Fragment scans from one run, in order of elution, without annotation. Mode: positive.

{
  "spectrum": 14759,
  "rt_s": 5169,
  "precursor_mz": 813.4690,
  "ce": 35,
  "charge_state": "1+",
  "peak_mz": [249.022, 491.390, 593.169, 619.316, 623.412, 648.468, 663.034, 683.752, 729.620, 741.264, 762.853, 769.572, 795.246, 804.321],
  "RelativeIntensity": [25.2, 40.6, 20.9, 26.7, 42.9, 23.7, 56.0, 25.7, 34.8, 30.9, 25.2, 19.8, 100.0, 29.8]
}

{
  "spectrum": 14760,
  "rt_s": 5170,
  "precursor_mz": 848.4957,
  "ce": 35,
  "peak_mz": [429.440, 489.281, 519.740, 622.751, 633.387, 649.476, 668.061, 698.314, 747.361, 788.480, 789.714, 829.839, 830.671, 831.618],
  "RelativeIntensity": [26.2, 23.4, 24.8, 26.3, 28.1, 22.4, 42.9, 38.2, 27.1, 27.2, 26.9, 100.0, 81.5, 37.1]
}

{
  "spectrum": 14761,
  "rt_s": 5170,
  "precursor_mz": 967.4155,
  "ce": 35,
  "peak_mz": [517.576, 527.308, 531.130, 556.761, 604.274, 689.371, 806.986, 825.170, 864.981, 895.664, 920.826, 923.776, 948.532, 949.489],
  "RelativeIntensity": [40.8, 48.8, 41.0, 45.8, 41.4, 70.7, 43.6, 57.9, 40.7, 51.9, 45.6, 42.8, 74.0, 100.0]
}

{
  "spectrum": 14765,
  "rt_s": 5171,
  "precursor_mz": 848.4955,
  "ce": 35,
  "peak_mz": [379.329, 489.308, 520.476, 569.420, 637.385, 656.870, 675.755, 788.405, 792.597, 801.962, 805.401, 815.038, 829.654, 830.859],
  "RelativeIntensity": [20.3, 22.2, 31.5, 17.7, 24.6, 22.2, 21.8, 19.7, 22.7, 19.4, 17.2, 20.8, 100.0, 52.4]
}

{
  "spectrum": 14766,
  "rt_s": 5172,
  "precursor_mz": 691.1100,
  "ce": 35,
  "peak_mz": [420.477, 470.354, 507.155, 528.367, 534.710, 540.401, 547.762, 623.327, 632.573, 633.572, 647.445, 654.923, 672.570, 673.438],
  "RelativeIntensity": [12.3, 17.0, 17.8, 62.9, 11.7, 54.5, 32.1, 13.7, 25.7, 14.9, 27.1, 36.2, 100.0, 25.6]
}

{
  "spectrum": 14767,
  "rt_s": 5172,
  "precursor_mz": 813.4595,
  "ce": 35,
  "peak_mz": [353.235, 522.426, 539.796, 549.388, 561.671, 566.714, 573.699, 587.780, 623.479, 683.533, 756.438, 767.547, 789.775, 795.490],
  "RelativeIntensity": [17.0, 14.5, 15.8, 18.8, 15.6, 17.1, 17.0, 22.5, 13.3, 30.2, 19.6, 30.5, 13.7, 100.0]
}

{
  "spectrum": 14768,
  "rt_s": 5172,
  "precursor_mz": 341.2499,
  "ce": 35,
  "peak_mz": [109.060, 121.075, 133.081, 135.026, 143.046, 149.116, 173.104, 187.111, 245.231, 247.190, 299.293, 305.307, 313.321, 323.233],
  "RelativeIntensity": [1.9, 5.0, 1.8, 5.1, 1.6, 2.5, 2.1, 2.1, 2.3, 8.4, 2.4, 4.1, 2.1, 100.0]
}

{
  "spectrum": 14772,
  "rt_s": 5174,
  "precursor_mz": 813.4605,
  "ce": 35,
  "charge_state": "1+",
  "peak_mz": [383.264, 467.293, 472.954, 500.853, 507.466, 531.223, 553.553, 587.632, 651.624, 736.381, 751.106, 790.803, 794.581, 795.483],
  "RelativeIntensity": [27.2, 17.7, 20.7, 19.6, 14.1, 19.3, 14.4, 15.5, 38.0, 15.5, 15.2, 24.0, 34.0, 100.0]
}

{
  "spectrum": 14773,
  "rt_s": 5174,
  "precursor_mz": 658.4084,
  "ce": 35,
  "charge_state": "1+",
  "peak_mz": [237.222, 306.375, 337.287, 360.071, 365.318, 378.266, 431.496, 517.474, 560.622, 601.473, 615.406, 638.556, 639.667, 640.542],
  "RelativeIntensity": [1.6, 6.7, 13.9, 1.3, 2.5, 1.2, 3.5, 100.0, 1.4, 1.2, 16.6, 1.2, 6.0, 58.8]
}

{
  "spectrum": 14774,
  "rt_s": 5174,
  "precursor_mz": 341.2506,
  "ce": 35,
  "peak_mz": [109.065, 121.050, 135.082, 149.045, 156.985, 173.048, 187.010, 231.161, 245.149, 247.228, 299.170, 305.288, 313.376, 323.227],
  "RelativeIntensity": [3.6, 4.6, 4.9, 3.0, 2.1, 2.5, 2.3, 2.0, 2.8, 5.9, 2.7, 4.7, 2.0, 100.0]
}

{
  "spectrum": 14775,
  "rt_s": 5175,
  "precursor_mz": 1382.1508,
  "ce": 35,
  "peak_mz": [863.463, 899.650, 1278.983],
  "RelativeIntensity": [100.0, 71.0, 55.0]
}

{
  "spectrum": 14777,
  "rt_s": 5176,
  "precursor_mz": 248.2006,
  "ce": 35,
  "peak_mz": [104.981, 122.051, 207.036, 233.223],
  "RelativeIntensity": [48.1, 100.0, 1.1, 1.4]
}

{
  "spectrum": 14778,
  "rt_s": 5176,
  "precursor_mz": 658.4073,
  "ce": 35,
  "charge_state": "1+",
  "peak_mz": [237.282, 337.339, 353.350, 378.090, 413.234, 431.330, 492.284, 517.410, 560.723, 612.396, 615.307, 622.375, 640.465, 641.459],
  "RelativeIntensity": [1.5, 17.2, 1.5, 1.5, 1.2, 8.3, 1.1, 100.0, 3.1, 1.1, 6.9, 1.9, 64.8, 2.1]
}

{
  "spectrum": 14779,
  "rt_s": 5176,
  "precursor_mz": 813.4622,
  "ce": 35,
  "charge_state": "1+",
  "peak_mz": [347.395, 351.413, 518.988, 519.716, 589.230, 599.633, 611.420, 651.191, 728.490, 741.224, 745.412, 750.551, 767.401, 795.567],
  "RelativeIntensity": [27.2, 25.7, 24.2, 38.6, 29.8, 24.2, 26.8, 45.1, 37.8, 30.9, 69.5, 34.4, 29.0, 100.0]
}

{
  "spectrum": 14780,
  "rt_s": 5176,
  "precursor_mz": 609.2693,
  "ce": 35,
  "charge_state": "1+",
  "peak_mz": [477.438, 491.422, 531.447, 535.352, 536.392, 537.436, 548.418, 549.512, 550.403, 551.428, 590.518, 591.421, 592.464, 594.361],
  "RelativeIntensity": [5.3, 3.3, 4.6, 4.3, 16.7, 11.7, 4.0, 25.7, 100.0, 36.4, 6.5, 44.6, 12.6, 3.0]
}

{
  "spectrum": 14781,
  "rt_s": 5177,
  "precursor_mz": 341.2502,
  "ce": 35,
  "peak_mz": [106.989, 121.090, 135.176, 143.071, 149.110, 163.132, 172.984, 186.995, 243.126, 245.217, 299.326, 305.365, 313.365, 323.238],
  "RelativeIntensity": [2.1, 4.6, 5.3, 1.7, 3.2, 1.7, 2.0, 2.7, 2.3, 3.7, 1.8, 3.8, 2.7, 100.0]
}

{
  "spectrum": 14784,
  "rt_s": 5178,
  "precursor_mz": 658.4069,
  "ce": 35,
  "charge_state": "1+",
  "peak_mz": [237.107, 306.363, 335.280, 337.415, 365.353, 431.299, 460.383, 517.424, 560.667, 614.766, 615.463, 639.765, 640.488],
  "RelativeIntensity": [1.6, 10.8, 1.1, 19.2, 1.9, 7.2, 1.0, 100.0, 3.1, 1.7, 10.8, 6.0, 56.1]
}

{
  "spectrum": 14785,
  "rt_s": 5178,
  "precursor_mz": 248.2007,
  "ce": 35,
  "peak_mz": [104.968, 121.969, 126.934, 233.117],
  "RelativeIntensity": [45.1, 100.0, 1.0, 1.4]
}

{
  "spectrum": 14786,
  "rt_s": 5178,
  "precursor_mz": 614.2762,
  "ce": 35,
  "peak_mz": [479.924, 490.494, 537.509, 544.912, 545.573, 546.374, 554.433, 570.298, 573.073, 577.496, 579.381, 595.397, 596.573, 597.550],
  "RelativeIntensity": [16.9, 14.3, 14.2, 39.7, 74.3, 49.5, 14.6, 21.5, 14.3, 19.8, 23.2, 100.0, 48.5, 16.4]
}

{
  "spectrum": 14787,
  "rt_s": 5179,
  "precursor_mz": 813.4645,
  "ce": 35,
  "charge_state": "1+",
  "peak_mz": [357.126, 427.491, 475.054, 529.284, 539.503, 587.790, 591.718, 703.353, 753.812, 767.289, 769.859, 778.367, 794.746, 795.630],
  "RelativeIntensity": [17.4, 14.6, 16.5, 24.8, 15.7, 20.6, 27.6, 19.2, 23.2, 20.8, 40.8, 15.3, 63.2, 100.0]
}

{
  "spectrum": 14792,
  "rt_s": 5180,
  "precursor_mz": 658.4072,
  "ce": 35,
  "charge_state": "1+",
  "peak_mz": [306.247, 307.244, 337.359, 338.326, 431.321, 432.345, 460.404, 517.464, 518.453, 614.590, 615.288, 616.258, 640.559, 641.497],
  "RelativeIntensity": [12.7, 5.5, 15.3, 9.1, 4.3, 8.2, 2.0, 100.0, 83.9, 2.0, 10.4, 8.1, 56.9, 52.2]
}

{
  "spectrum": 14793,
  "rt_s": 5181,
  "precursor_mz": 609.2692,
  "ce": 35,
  "peak_mz": [477.275, 479.362, 491.440, 531.385, 535.219, 536.362, 537.411, 548.483, 549.410, 550.394, 551.433, 591.349, 592.489, 594.492],
  "RelativeIntensity": [6.5, 5.5, 6.4, 7.1, 6.1, 21.4, 8.4, 7.0, 25.1, 100.0, 41.0, 54.8, 16.7, 3.8]
}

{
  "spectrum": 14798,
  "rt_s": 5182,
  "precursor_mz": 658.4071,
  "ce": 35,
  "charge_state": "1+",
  "peak_mz": [306.313, 337.332, 338.354, 378.310, 431.441, 432.449, 517.406, 518.410, 560.588, 561.561, 615.294, 616.314, 640.516, 641.489],
  "RelativeIntensity": [12.5, 31.7, 9.4, 3.5, 5.6, 4.3, 100.0, 72.6, 1.8, 2.6, 14.7, 9.9, 59.0, 52.0]
}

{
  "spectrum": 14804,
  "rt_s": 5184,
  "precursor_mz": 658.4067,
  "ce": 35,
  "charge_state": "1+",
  "peak_mz": [237.150, 307.330, 337.294, 338.394, 396.260, 431.410, 432.432, 517.444, 518.451, 615.235, 616.435, 627.332, 640.557, 641.466],
  "RelativeIntensity": [2.8, 3.1, 18.7, 12.3, 2.2, 8.2, 5.9, 100.0, 71.9, 13.3, 9.5, 2.4, 55.9, 38.6]
}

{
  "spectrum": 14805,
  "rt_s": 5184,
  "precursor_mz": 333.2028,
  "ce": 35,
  "peak_mz": [195.000, 237.277, 250.829, 254.809, 269.227, 273.260, 279.247, 287.229, 289.125, 297.268, 301.219, 302.167, 305.237, 315.264],
  "RelativeIntensity": [87.7, 14.0, 12.5, 11.7, 23.3, 12.9, 15.4, 100.0, 22.7, 21.4, 13.6, 11.1, 30.4, 93.5]
}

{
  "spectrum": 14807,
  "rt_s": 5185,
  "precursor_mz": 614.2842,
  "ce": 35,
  "peak_mz": [416.429, 479.356, 483.495, 539.341, 543.302, 544.462, 545.423, 553.194, 554.573, 567.853, 572.980, 577.479, 595.297, 596.312],
  "RelativeIntensity": [21.2, 37.1, 19.8, 25.8, 30.5, 27.0, 53.1, 45.1, 26.9, 39.0, 39.8, 22.3, 90.4, 100.0]
}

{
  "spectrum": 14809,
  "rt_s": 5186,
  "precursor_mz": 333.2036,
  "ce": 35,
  "peak_mz": [177.168, 191.231, 195.106, 203.079, 240.282, 241.215, 259.182, 269.232, 273.222, 275.023, 287.171, 301.349, 305.353, 315.221],
  "RelativeIntensity": [15.7, 16.2, 100.0, 27.7, 15.0, 15.8, 15.5, 22.7, 25.8, 16.1, 93.8, 23.4, 29.8, 98.5]
}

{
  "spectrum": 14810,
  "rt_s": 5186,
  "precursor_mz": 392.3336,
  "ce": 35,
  "peak_mz": [149.067, 166.112, 166.902, 168.145, 169.957, 176.112, 180.046, 181.144, 210.167, 309.332, 351.271, 358.442, 374.221, 375.241],
  "RelativeIntensity": [25.4, 17.3, 23.5, 65.3, 18.1, 14.2, 100.0, 75.7, 29.2, 28.1, 18.9, 19.6, 57.5, 22.3]
}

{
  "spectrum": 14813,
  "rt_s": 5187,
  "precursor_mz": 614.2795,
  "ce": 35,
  "peak_mz": [287.035, 479.407, 483.386, 537.074, 540.233, 545.406, 553.126, 554.275, 558.122, 567.409, 582.336, 595.444, 596.408, 597.283],
  "RelativeIntensity": [14.9, 19.0, 20.7, 13.0, 13.2, 39.6, 29.0, 21.1, 13.3, 32.4, 15.8, 100.0, 43.8, 15.5]
}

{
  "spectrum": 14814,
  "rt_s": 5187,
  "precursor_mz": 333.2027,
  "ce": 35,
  "peak_mz": [151.082, 195.070, 202.971, 241.066, 275.093, 287.130, 291.095, 301.341, 302.119, 303.269, 305.276, 315.162, 316.174, 318.166],
  "RelativeIntensity": [12.2, 26.0, 16.5, 7.3, 8.0, 59.2, 7.4, 11.9, 8.7, 9.3, 17.4, 100.0, 11.9, 7.1]
}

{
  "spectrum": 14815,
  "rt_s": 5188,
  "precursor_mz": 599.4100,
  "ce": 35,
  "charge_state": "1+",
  "peak_mz": [183.176, 203.150, 221.142, 233.251, 281.257, 373.272, 387.383, 391.204, 507.369, 525.469, 563.687, 576.143, 580.479, 581.438],
  "RelativeIntensity": [8.5, 10.2, 55.5, 8.6, 13.2, 8.1, 8.2, 12.7, 100.0, 10.0, 8.2, 8.6, 19.5, 67.8]
}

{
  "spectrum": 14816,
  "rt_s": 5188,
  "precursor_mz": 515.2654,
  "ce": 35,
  "peak_mz": [317.385, 325.236, 327.289, 333.301, 384.157, 385.302, 403.252, 441.467, 470.749, 471.440, 479.343, 496.744, 497.449, 500.522],
  "RelativeIntensity": [4.0, 5.5, 4.4, 6.7, 4.9, 100.0, 5.4, 5.0, 4.4, 9.9, 4.4, 23.7, 33.6, 5.9]
}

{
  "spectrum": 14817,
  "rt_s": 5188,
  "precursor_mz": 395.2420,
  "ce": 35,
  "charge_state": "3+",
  "peak_mz": [146.972, 231.184, 233.294, 273.387, 275.324, 287.308, 299.156, 319.273, 335.357, 341.359, 348.291, 349.374, 359.343, 377.211],
  "RelativeIntensity": [9.7, 6.2, 4.1, 3.9, 10.1, 4.8, 4.0, 4.4, 4.4, 10.9, 23.7, 20.8, 27.2, 100.0]
}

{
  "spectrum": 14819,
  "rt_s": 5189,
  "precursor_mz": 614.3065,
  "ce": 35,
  "peak_mz": [376.323, 438.067, 475.415, 479.332, 483.445, 539.542, 545.508, 550.475, 553.427, 568.211, 577.189, 582.468, 595.350, 596.382],
  "RelativeIntensity": [32.8, 19.2, 14.2, 40.2, 25.0, 13.9, 26.2, 14.7, 19.6, 18.5, 24.7, 16.9, 100.0, 84.6]
}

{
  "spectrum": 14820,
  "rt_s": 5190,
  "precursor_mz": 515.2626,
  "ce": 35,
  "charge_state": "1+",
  "peak_mz": [235.046, 309.240, 331.345, 365.264, 379.661, 385.150, 405.433, 431.421, 441.212, 451.313, 454.482, 496.533, 497.417, 498.839],
  "RelativeIntensity": [2.8, 2.8, 2.8, 3.5, 2.6, 100.0, 3.3, 3.2, 2.8, 2.2, 3.0, 14.5, 20.1, 3.1]
}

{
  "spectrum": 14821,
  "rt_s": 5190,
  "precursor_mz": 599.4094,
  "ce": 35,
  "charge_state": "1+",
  "peak_mz": [221.172, 232.989, 271.217, 299.227, 307.200, 364.431, 391.414, 401.369, 427.515, 463.533, 507.364, 563.593, 580.656, 581.474],
  "RelativeIntensity": [45.8, 7.6, 8.7, 10.0, 9.3, 7.8, 8.0, 10.9, 10.0, 10.1, 100.0, 15.7, 23.0, 85.5]
}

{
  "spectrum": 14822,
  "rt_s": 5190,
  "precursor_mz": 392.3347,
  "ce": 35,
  "peak_mz": [140.093, 149.082, 166.996, 168.078, 170.069, 180.045, 181.185, 210.116, 309.348, 344.395, 350.249, 358.444, 374.173, 375.142],
  "RelativeIntensity": [23.1, 41.0, 19.3, 70.7, 20.6, 69.9, 100.0, 24.4, 37.1, 33.6, 24.2, 35.0, 58.7, 24.5]
}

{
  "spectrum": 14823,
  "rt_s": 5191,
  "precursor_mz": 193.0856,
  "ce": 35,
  "peak_mz": [133.014, 160.989, 165.067],
  "RelativeIntensity": [2.7, 100.0, 1.1]
}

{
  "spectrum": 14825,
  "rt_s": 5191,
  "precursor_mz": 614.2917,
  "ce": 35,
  "peak_mz": [376.118, 409.391, 438.180, 479.394, 483.757, 537.399, 540.557, 545.534, 553.503, 554.639, 568.190, 595.426, 596.514, 597.630],
  "RelativeIntensity": [32.7, 13.9, 12.3, 31.2, 21.5, 16.4, 13.1, 11.5, 27.8, 12.5, 15.5, 100.0, 28.9, 11.6]
}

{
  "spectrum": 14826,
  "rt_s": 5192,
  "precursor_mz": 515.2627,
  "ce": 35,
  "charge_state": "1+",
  "peak_mz": [280.190, 322.874, 331.271, 349.205, 367.348, 381.277, 383.382, 385.260, 441.263, 457.109, 471.540, 479.401, 496.531, 497.323],
  "RelativeIntensity": [2.1, 2.5, 2.6, 2.4, 2.2, 2.2, 2.9, 100.0, 2.6, 2.1, 2.2, 5.1, 5.2, 21.1]
}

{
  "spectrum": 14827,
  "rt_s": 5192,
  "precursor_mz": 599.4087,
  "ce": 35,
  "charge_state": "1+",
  "peak_mz": [221.132, 299.139, 325.267, 364.376, 391.442, 401.072, 415.324, 423.453, 441.441, 507.393, 553.122, 563.496, 580.705, 581.562],
  "RelativeIntensity": [34.3, 11.4, 8.7, 12.0, 21.7, 13.6, 10.9, 8.8, 8.8, 83.3, 11.3, 14.2, 20.8, 100.0]
}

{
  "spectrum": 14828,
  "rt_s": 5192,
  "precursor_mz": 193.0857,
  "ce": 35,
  "peak_mz": [132.968, 161.002, 165.017],
  "RelativeIntensity": [2.4, 100.0, 1.1]
}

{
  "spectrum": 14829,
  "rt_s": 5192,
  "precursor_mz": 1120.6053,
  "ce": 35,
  "peak_mz": [611.797, 624.310, 725.645, 762.756, 973.064, 983.348, 990.144, 996.284, 1006.959, 1076.479, 1078.915, 1097.462, 1101.577, 1102.492],
  "RelativeIntensity": [51.5, 42.4, 40.8, 60.2, 84.3, 28.9, 100.0, 37.9, 46.0, 29.7, 43.0, 33.3, 30.2, 65.8]
}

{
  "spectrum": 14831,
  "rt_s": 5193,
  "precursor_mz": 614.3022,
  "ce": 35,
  "peak_mz": [292.181, 305.345, 376.204, 395.451, 422.262, 438.201, 482.713, 521.389, 545.395, 553.379, 554.385, 567.866, 595.418, 596.467],
  "RelativeIntensity": [13.3, 13.2, 44.3, 20.5, 12.6, 16.1, 18.5, 22.2, 22.3, 23.7, 14.1, 21.9, 100.0, 56.1]
}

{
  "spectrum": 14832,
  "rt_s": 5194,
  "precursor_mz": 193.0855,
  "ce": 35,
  "peak_mz": [133.067, 160.992, 165.157, 175.033],
  "RelativeIntensity": [2.3, 100.0, 1.1, 1.6]
}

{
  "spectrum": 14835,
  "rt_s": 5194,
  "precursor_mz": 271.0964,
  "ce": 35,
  "peak_mz": [202.996, 253.163],
  "RelativeIntensity": [100.0, 1.5]
}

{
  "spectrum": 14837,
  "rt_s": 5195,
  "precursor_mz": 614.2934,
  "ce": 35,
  "peak_mz": [376.246, 401.255, 422.125, 430.334, 479.413, 543.976, 545.585, 553.566, 567.981, 577.800, 579.252, 595.498, 596.406, 604.268],
  "RelativeIntensity": [36.7, 16.4, 18.0, 15.8, 20.4, 15.1, 16.9, 18.8, 39.9, 27.7, 15.2, 74.6, 100.0, 18.3]
}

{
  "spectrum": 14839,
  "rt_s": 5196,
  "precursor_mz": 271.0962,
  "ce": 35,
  "peak_mz": [203.002],
  "RelativeIntensity": [100.0]
}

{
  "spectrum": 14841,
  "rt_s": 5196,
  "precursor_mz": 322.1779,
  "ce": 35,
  "peak_mz": [149.043, 154.043, 159.870, 160.998, 162.035, 163.082, 181.087, 182.070, 192.014, 193.041, 194.060, 209.033, 210.005, 304.191],
  "RelativeIntensity": [9.5, 3.4, 3.3, 11.9, 31.5, 4.6, 5.0, 4.5, 42.8, 13.2, 4.3, 97.4, 100.0, 5.6]
}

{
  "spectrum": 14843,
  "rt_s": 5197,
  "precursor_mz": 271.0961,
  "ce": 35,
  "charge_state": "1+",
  "peak_mz": [202.982],
  "RelativeIntensity": [100.0]
}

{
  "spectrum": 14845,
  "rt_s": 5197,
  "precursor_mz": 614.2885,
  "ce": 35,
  "peak_mz": [359.246, 376.095, 422.140, 429.385, 478.727, 520.677, 545.669, 555.477, 568.106, 569.414, 577.423, 578.399, 595.540, 596.645],
  "RelativeIntensity": [11.6, 27.0, 15.5, 11.0, 15.4, 11.8, 16.5, 19.1, 41.1, 15.5, 12.5, 20.6, 100.0, 32.8]
}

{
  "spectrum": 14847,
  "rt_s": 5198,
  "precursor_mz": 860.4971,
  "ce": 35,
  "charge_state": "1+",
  "peak_mz": [436.422, 501.516, 519.507, 549.346, 551.440, 633.628, 662.913, 687.492, 732.570, 750.874, 754.140, 813.454, 841.653, 842.571],
  "RelativeIntensity": [27.9, 64.9, 32.1, 29.3, 49.8, 48.3, 37.3, 100.0, 26.2, 40.8, 33.9, 31.4, 66.3, 85.7]
}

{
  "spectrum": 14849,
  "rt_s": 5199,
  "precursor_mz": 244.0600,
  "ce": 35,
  "peak_mz": [138.182, 174.051, 186.130, 187.030, 188.051, 200.189, 201.194, 202.231, 203.076, 212.206, 216.090, 226.140, 229.143, 238.222],
  "RelativeIntensity": [17.2, 20.7, 25.8, 23.1, 45.8, 20.0, 22.7, 20.2, 37.9, 20.0, 78.2, 100.0, 41.8, 16.4]
}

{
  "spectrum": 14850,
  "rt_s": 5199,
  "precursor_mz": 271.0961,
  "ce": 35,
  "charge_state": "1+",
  "peak_mz": [202.996, 204.013, 253.924],
  "RelativeIntensity": [43.6, 100.0, 2.8]
}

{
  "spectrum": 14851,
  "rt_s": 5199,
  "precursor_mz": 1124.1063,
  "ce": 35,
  "peak_mz": [499.140, 631.572, 674.460, 696.435, 704.599, 771.093, 775.944, 795.845, 815.726, 836.431, 891.467, 1061.704, 1097.646, 1114.395],
  "RelativeIntensity": [100.0, 28.9, 45.5, 70.2, 39.5, 66.8, 52.0, 31.9, 38.7, 37.4, 46.5, 32.0, 30.3, 32.3]
}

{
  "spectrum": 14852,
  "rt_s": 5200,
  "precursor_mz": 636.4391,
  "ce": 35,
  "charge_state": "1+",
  "peak_mz": [195.146, 233.012, 285.253, 315.317, 490.276, 493.417, 538.204, 582.613, 591.575, 599.430, 600.229, 600.844, 618.103, 618.830],
  "RelativeIntensity": [8.8, 16.4, 14.7, 16.7, 9.8, 8.9, 10.0, 9.9, 11.4, 10.2, 34.4, 20.5, 100.0, 12.0]
}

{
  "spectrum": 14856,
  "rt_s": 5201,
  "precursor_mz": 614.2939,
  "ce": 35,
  "peak_mz": [376.151, 478.705, 552.282, 557.301, 561.377, 565.225, 567.698, 573.314, 577.629, 579.391, 581.747, 595.416, 596.474, 597.220],
  "RelativeIntensity": [13.0, 34.1, 11.3, 14.4, 10.4, 21.1, 23.7, 10.6, 14.3, 26.7, 11.7, 100.0, 48.7, 15.5]
}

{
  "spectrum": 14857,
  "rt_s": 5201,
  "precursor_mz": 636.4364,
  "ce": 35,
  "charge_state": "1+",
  "peak_mz": [237.186, 315.094, 363.337, 367.326, 379.388, 490.358, 538.696, 547.799, 582.455, 600.004, 600.613, 617.371, 618.369, 619.469],
  "RelativeIntensity": [17.5, 16.5, 13.0, 13.8, 19.7, 26.7, 26.1, 31.9, 15.7, 33.8, 63.9, 27.7, 100.0, 20.9]
}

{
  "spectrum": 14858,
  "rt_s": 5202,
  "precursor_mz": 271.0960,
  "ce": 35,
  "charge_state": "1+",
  "peak_mz": [203.002, 203.990],
  "RelativeIntensity": [43.9, 100.0]
}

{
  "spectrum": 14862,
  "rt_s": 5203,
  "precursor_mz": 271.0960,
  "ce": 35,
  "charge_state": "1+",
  "peak_mz": [203.002, 204.008, 251.059],
  "RelativeIntensity": [46.1, 100.0, 1.5]
}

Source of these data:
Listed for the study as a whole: Petroselinum crispum, blank sample
MS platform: LTQ-FT (Thermo Fisher Scientific)
Sample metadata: tissue: shoot; organism: Petroselinum crispum; treatment: cultivation shelf grown; cultivar: Paramount
Study: LC-MS analysis of parsley
Accession: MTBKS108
